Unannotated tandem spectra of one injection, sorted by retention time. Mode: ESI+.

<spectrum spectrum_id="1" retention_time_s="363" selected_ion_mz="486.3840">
<mz_values>135.081 203.112 223.136 229.039 236.150 237.154 313.290 383.345 484.192 486.377</mz_values>
<intensity_values>14 16 12 12 86 16 13 13 12 100</intensity_values>
</spectrum>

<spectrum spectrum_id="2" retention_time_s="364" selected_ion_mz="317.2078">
<mz_values>109.069 149.061 191.102 199.158 251.197 262.216 281.239 297.282 298.176 298.303</mz_values>
<intensity_values>75 100 75 60 63 57 76 86 59 57</intensity_values>
</spectrum>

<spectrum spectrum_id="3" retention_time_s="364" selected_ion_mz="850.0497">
<mz_values>245.945 319.936 487.231 543.960 563.968 675.967 675.998 808.009 809.006 850.050</mz_values>
<intensity_values>10 8 8 9 8 20 13 100 20 31</intensity_values>
</spectrum>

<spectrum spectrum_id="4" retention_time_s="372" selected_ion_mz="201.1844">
<mz_values>95.082 97.066 97.099 101.060 111.080 159.963 163.145 181.158 201.182</mz_values>
<intensity_values>20 25 26 35 16 14 9 12 100</intensity_values>
</spectrum>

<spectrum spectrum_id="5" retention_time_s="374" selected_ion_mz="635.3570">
<mz_values>221.138 233.119 265.152 337.109 339.185 349.148 349.233 365.135 365.219 366.139</mz_values>
<intensity_values>17 22 19 45 23 18 51 100 17 37</intensity_values>
</spectrum>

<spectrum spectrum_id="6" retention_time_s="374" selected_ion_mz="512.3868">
<mz_values>133.085 178.983 255.169 255.229 265.182 312.291 313.292 429.312 493.241 512.388</mz_values>
<intensity_values>46 28 24 33 30 91 40 36 25 100</intensity_values>
</spectrum>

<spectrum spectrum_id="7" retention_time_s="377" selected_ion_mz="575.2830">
<mz_values>159.116 177.113 209.116 279.194 301.266 307.220 319.232 495.386 496.386 575.284</mz_values>
<intensity_values>10 13 10 13 11 18 18 74 19 100</intensity_values>
</spectrum>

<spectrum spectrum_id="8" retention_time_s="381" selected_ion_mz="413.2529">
<mz_values>132.096 183.134 199.112 231.090 269.237 271.219 295.245 354.351 355.288 377.278</mz_values>
<intensity_values>77 56 65 100 73 57 59 58 100 85</intensity_values>
</spectrum>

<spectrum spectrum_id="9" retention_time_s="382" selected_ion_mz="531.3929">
<mz_values>111.097 171.144 195.085 228.160 331.167 415.281 476.292 529.308 529.395 531.393</mz_values>
<intensity_values>2 2 2 1 2 2 1 2 3 100</intensity_values>
</spectrum>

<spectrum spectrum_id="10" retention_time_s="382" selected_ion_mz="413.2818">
<mz_values>94.080 132.100 133.084 269.241 269.275 309.270 353.260 353.294 397.298 411.191</mz_values>
<intensity_values>23 34 30 100 34 36 34 43 27 28</intensity_values>
</spectrum>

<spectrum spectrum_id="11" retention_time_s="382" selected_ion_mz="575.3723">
<mz_values>89.054 133.084 139.047 229.235 259.163 280.233 291.224 337.271 573.332 575.366</mz_values>
<intensity_values>3 2 3 2 3 4 2 3 5 100</intensity_values>
</spectrum>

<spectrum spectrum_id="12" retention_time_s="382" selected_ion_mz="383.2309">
<mz_values>142.905 149.112 175.162 202.169 239.082 321.267 327.178 328.132 375.213 381.318</mz_values>
<intensity_values>49 56 88 52 51 100 51 57 48 41</intensity_values>
</spectrum>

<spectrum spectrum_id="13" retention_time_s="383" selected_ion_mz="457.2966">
<mz_values>100.081 105.073 167.104 178.091 195.117 275.085 275.119 301.151 399.275 455.330</mz_values>
<intensity_values>42 38 59 39 72 97 55 50 39 100</intensity_values>
</spectrum>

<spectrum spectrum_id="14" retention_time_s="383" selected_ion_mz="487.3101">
<mz_values>127.066 191.163 247.106 259.221 328.219 363.173 440.153 485.251 485.320 487.306</mz_values>
<intensity_values>7 7 6 6 7 7 12 9 8 100</intensity_values>
</spectrum>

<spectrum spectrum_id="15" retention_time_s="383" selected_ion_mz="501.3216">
<mz_values>145.099 201.149 319.118 319.144 320.134 359.200 433.186 456.204 457.272 481.336</mz_values>
<intensity_values>54 59 63 100 80 64 74 80 66 56</intensity_values>
</spectrum>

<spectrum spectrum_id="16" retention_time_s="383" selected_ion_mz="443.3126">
<mz_values>85.031 109.099 113.956 177.109 221.106 224.231 262.195 395.269 441.319 443.317</mz_values>
<intensity_values>34 38 35 33 34 32 33 34 32 100</intensity_values>
</spectrum>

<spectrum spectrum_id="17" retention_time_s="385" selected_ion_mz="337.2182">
<mz_values>97.052 110.066 123.079 161.092 167.161 207.133 216.027 235.976 291.159 296.982</mz_values>
<intensity_values>100 88 87 67 60 76 65 71 87 76</intensity_values>
</spectrum>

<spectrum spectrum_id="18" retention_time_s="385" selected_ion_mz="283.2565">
<mz_values>111.070 121.095 141.120 163.148 179.142 181.153 264.220 265.127 265.237 267.229</mz_values>
<intensity_values>69 59 59 83 81 67 68 87 100 69</intensity_values>
</spectrum>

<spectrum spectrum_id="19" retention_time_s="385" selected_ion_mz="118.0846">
<mz_values>118.050 118.077 118.107</mz_values>
<intensity_values>17 100 11</intensity_values>
</spectrum>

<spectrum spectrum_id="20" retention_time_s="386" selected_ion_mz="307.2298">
<mz_values>107.082 173.121 191.142 193.166 201.132 217.075 260.970 289.273 305.136 307.227</mz_values>
<intensity_values>10 9 11 8 7 9 8 6 7 100</intensity_values>
</spectrum>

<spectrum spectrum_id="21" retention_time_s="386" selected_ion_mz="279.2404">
<mz_values>123.102 125.124 137.115 149.094 151.096 171.085 187.151 219.210 221.206 261.228</mz_values>
<intensity_values>90 80 51 100 61 51 51 92 57 66</intensity_values>
</spectrum>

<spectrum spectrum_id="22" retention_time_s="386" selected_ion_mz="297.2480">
<mz_values>81.067 98.065 99.075 121.099 125.081 183.136 233.201 256.237 261.205 279.218</mz_values>
<intensity_values>16 18 15 30 16 54 17 17 27 100</intensity_values>
</spectrum>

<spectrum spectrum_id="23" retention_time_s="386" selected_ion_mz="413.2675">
<mz_values>108.054 132.100 151.079 175.132 231.116 333.255 333.300 334.305 355.191 411.267</mz_values>
<intensity_values>20 24 31 20 22 55 100 33 23 21</intensity_values>
</spectrum>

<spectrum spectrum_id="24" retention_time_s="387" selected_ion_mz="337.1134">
<mz_values>83.064 265.059 291.137 293.190 295.197 303.242 319.204 327.200 335.234 335.270</mz_values>
<intensity_values>62 54 64 50 49 51 100 57 57 70</intensity_values>
</spectrum>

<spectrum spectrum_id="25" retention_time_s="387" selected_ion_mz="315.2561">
<mz_values>97.058 109.096 121.103 135.102 149.058 149.137 205.189 223.201 241.219 297.231</mz_values>
<intensity_values>16 17 28 17 28 22 64 100 43 68</intensity_values>
</spectrum>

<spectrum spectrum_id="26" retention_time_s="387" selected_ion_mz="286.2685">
<mz_values>94.073 97.097 99.113 143.109 191.172 211.187 227.198 228.203 269.221 269.253</mz_values>
<intensity_values>62 48 46 52 46 45 92 48 56 100</intensity_values>
</spectrum>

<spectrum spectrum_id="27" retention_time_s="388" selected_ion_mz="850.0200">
<mz_values>246.938 299.942 543.990 675.922 675.971 676.039 807.932 808.016 808.986 809.046</mz_values>
<intensity_values>19 17 28 21 19 21 83 100 18 25</intensity_values>
</spectrum>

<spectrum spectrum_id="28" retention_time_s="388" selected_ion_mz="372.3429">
<mz_values>106.051 149.056 177.128 217.136 229.014 239.188 268.267 283.257 284.254 372.340</mz_values>
<intensity_values>12 15 7 9 7 7 21 100 7 97</intensity_values>
</spectrum>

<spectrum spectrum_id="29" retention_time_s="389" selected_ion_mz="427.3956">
<mz_values>309.275 324.322 325.328 325.368 326.320 427.390</mz_values>
<intensity_values>12 100 24 9 3 32</intensity_values>
</spectrum>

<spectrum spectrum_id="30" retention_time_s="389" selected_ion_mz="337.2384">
<mz_values>85.103 111.112 165.091 233.215 235.190 237.153 267.072 271.153 318.222 335.178</mz_values>
<intensity_values>81 77 51 50 61 58 50 61 56 100</intensity_values>
</spectrum>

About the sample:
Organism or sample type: Homo sapiens
Instrument: maXis
Preparation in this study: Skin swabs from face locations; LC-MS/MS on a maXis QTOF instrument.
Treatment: no cleanser (washout, water only)
Time: end of washout, week 4
Material: facial skin swab
Study: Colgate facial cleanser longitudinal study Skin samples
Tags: Facial cleanser, skin, temporal
MassIVE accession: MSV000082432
